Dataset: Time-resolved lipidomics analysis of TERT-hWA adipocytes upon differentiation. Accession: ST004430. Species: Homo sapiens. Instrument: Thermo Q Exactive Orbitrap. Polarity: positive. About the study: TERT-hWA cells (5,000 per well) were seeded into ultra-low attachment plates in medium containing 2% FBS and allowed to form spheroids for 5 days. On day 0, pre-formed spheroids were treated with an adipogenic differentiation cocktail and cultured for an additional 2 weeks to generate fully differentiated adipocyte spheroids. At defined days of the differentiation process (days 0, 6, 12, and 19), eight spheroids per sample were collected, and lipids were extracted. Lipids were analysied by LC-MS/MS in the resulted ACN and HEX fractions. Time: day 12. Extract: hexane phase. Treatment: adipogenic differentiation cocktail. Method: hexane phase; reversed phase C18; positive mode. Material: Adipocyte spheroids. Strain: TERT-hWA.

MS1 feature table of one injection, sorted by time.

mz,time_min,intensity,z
335.1748,32.33,9.3e4,-
478.9275,32.33,5.3e4,-
466.8755,32.37,1.6e5,-
281.1734,32.37,1.4e5,-
439.8723,32.37,6.5e4,-
371.8849,32.37,6.0e4,-
437.8757,32.42,1.8e5,-
348.9904,32.42,1.6e5,-
350.9874,32.42,1.6e5,-
306.9434,32.42,9.1e4,-
495.8345,32.42,8.0e4,-
304.1757,32.42,4.3e4,-
393.2981,32.46,2.3e5,-
415.2729,32.46,1.2e5,-
349.0603,32.46,1.1e5,-
493.8944,32.46,6.7e4,-
462.1469,32.46,6.6e4,-
555.4663,32.46,6.3e4,-
568.3255,32.46,4.9e4,-
534.8633,32.50,1.2e5,-
641.8382,32.50,9.4e4,-
709.8257,32.50,8.2e4,-
702.5366,32.50,4.5e4,-
561.8824,32.50,4.4e4,-
272.9417,32.55,3.6e5,-
354.8947,32.55,2.6e5,-
559.5181,32.55,1.3e5,-
587.5492,32.55,1.2e5,-
682.8068,32.55,1.2e5,-
388.2547,32.55,8.5e4,-
362.7594,32.55,8.3e4,-
670.8381,32.55,7.9e4,-
485.3597,32.55,5.5e4,-
432.2811,32.55,5.0e4,-
760.8228,32.59,4.2e5,-
408.9167,32.59,4.1e5,1
379.9169,32.59,4.0e5,-
476.9044,32.59,3.7e5,-
447.9046,32.59,3.7e5,-
299.1105,32.59,3.4e5,-
422.8822,32.59,3.3e5,-
515.8924,32.59,3.2e5,-
544.8920,32.59,3.1e5,1
583.8802,32.59,3.1e5,-
828.8101,32.59,2.7e5,-
311.9294,32.59,2.6e5,-
896.7971,32.59,2.5e5,-
558.8577,32.59,2.3e5,-
697.8500,32.59,2.1e5,-
680.8671,32.59,2.1e5,-
365.1059,32.59,2.1e5,-
612.8794,32.59,2.1e5,-
964.7848,32.59,2.0e5,-
651.8674,32.59,1.9e5,-
626.8452,32.59,1.9e5,-
748.8545,32.59,1.6e5,-
277.9105,32.59,1.5e5,-
379.2492,32.59,1.5e5,-
719.8544,32.59,1.5e5,-
457.2777,32.59,1.5e5,-
1032.7710,32.59,1.5e5,-
694.8327,32.59,1.4e5,-
787.8415,32.59,1.3e5,-
762.8215,32.59,1.3e5,-
261.1312,32.59,1.1e5,-
286.9075,32.59,1.1e5,-
816.8423,32.59,1.1e5,-
276.1194,32.59,1.1e5,-
629.8631,32.59,9.8e4,-
399.3085,32.59,9.5e4,-
830.8081,32.59,9.4e4,-
355.2817,32.59,9.3e4,-
601.3767,32.59,9.0e4,-
332.3314,32.59,8.9e4,-
313.2358,32.59,8.0e4,-
304.3001,32.59,8.0e4,-
429.3194,32.59,7.7e4,-
898.7963,32.59,7.0e4,-
385.2924,32.59,6.5e4,-
966.7844,32.59,6.3e4,-
256.0795,32.59,5.5e4,-
1076.7953,32.64,3.7e5,-
1144.7835,32.64,3.5e5,-
805.3469,32.64,3.4e5,-
839.3405,32.64,3.3e5,2
771.3536,32.64,3.3e5,-
873.3343,32.64,3.2e5,-
259.1519,32.64,3.1e5,-
703.3659,32.64,3.1e5,-
907.3287,32.64,3.1e5,2
765.8376,32.64,2.8e5,-
941.3224,32.64,2.8e5,-
669.3725,32.64,2.5e5,-
270.9780,32.64,2.4e5,-
257.1361,32.64,2.3e5,-
1009.3100,32.64,2.2e5,-
901.8122,32.64,2.1e5,-
445.2886,32.64,1.9e5,-
975.3153,32.64,1.9e5,2
635.3788,32.64,1.8e5,-
467.3019,32.64,1.7e5,-
284.3314,32.64,1.6e5,-
413.8854,32.64,1.6e5,-
935.8059,32.64,1.5e5,-
261.1101,32.64,1.5e5,-
315.1781,32.64,1.5e5,-
1003.7931,32.64,1.4e5,-
443.3347,32.64,1.3e5,-
847.3311,32.64,1.3e5,-
1100.7572,32.64,1.2e5,-
949.3139,32.64,1.2e5,-
406.9529,32.64,1.2e5,-
345.8980,32.64,1.1e5,-
488.9562,32.64,1.1e5,-
301.1623,32.64,1.1e5,-
474.9407,32.64,1.0e5,-
1071.7774,32.64,1.0e5,-
779.3438,32.64,1.0e5,-
271.1528,32.64,9.8e4,-
481.8733,32.64,9.6e4,-
915.3182,32.64,9.1e4,-
420.9686,32.64,9.0e4,-
549.8610,32.64,8.6e4,-
1105.7737,32.64,7.6e4,-
861.8356,32.64,7.3e4,-
1168.7469,32.64,7.0e4,-
983.3056,32.64,6.8e4,-
317.1940,32.64,6.4e4,-
895.8276,32.64,6.3e4,-
368.4254,32.64,6.3e4,-
334.2226,32.64,6.2e4,-
287.1472,32.64,6.1e4,-
963.8157,32.64,4.5e4,-
300.8957,32.68,4.1e5,-
436.8711,32.68,3.6e5,-
650.8508,32.68,3.5e5,-
504.8591,32.68,3.3e5,-
718.8386,32.68,3.2e5,-
324.2173,32.68,3.1e5,1
812.8323,32.68,2.6e5,2
351.0997,32.68,2.5e5,1
786.8259,32.68,2.5e5,-
572.8470,32.68,2.4e5,-
778.8388,32.68,2.3e5,-
854.8132,32.68,2.1e5,-
640.8343,32.68,2.1e5,-
744.8451,32.68,1.9e5,2
914.8141,32.68,1.9e5,-
317.1152,32.68,1.8e5,-
710.8512,32.68,1.7e5,-
880.8197,32.68,1.6e5,2
346.0098,32.68,1.4e5,-
922.8010,32.68,1.3e5,1
1058.7760,32.68,1.3e5,1
708.8210,32.68,1.2e5,-
358.2509,32.68,1.2e5,-
982.8021,32.68,1.2e5,-
776.8074,32.68,1.1e5,-
255.9785,32.68,1.1e5,-
875.8087,32.68,1.1e5,1
841.8156,32.68,1.1e5,-
264.9286,32.68,1.0e5,-
1084.7831,32.68,1.0e5,-
331.2098,32.68,1.0e5,-
739.8360,32.68,1.0e5,-
909.8021,32.68,9.1e4,-
676.8580,32.68,9.0e4,-
773.8282,32.68,8.6e4,-
269.0746,32.68,8.4e4,-
943.7956,32.68,7.9e4,-
1118.7780,32.68,7.6e4,-
1152.7692,32.68,5.6e4,-
844.7934,32.73,9.2e4,-
807.8220,32.73,8.5e4,2
977.7904,32.73,6.8e4,-
1126.7634,32.73,6.5e4,-
459.2680,32.73,6.4e4,-
1048.7554,32.73,4.8e4,-
849.8044,32.73,3.8e4,-
271.0332,32.77,2.1e5,1
283.2133,32.77,6.7e4,-
269.1976,32.77,6.1e4,-
314.0979,32.81,4.3e4,-
918.7839,32.81,3.4e4,-
986.7709,32.81,2.0e4,-
510.8583,32.86,7.8e4,-
578.8457,32.86,7.4e4,-
646.8332,32.86,5.6e4,-
714.8205,32.86,4.9e4,-
357.0089,32.86,3.9e4,-
782.8087,32.86,3.7e4,-
444.8659,32.86,3.6e4,-
308.8907,32.86,3.5e4,-
252.1600,32.86,3.5e4,-
850.7958,32.86,3.4e4,-
512.8534,32.86,2.9e4,-
359.0076,32.86,2.8e4,-
681.8724,32.86,1.8e4,-
306.8953,32.91,1.0e5,-
442.8706,32.91,9.6e4,-
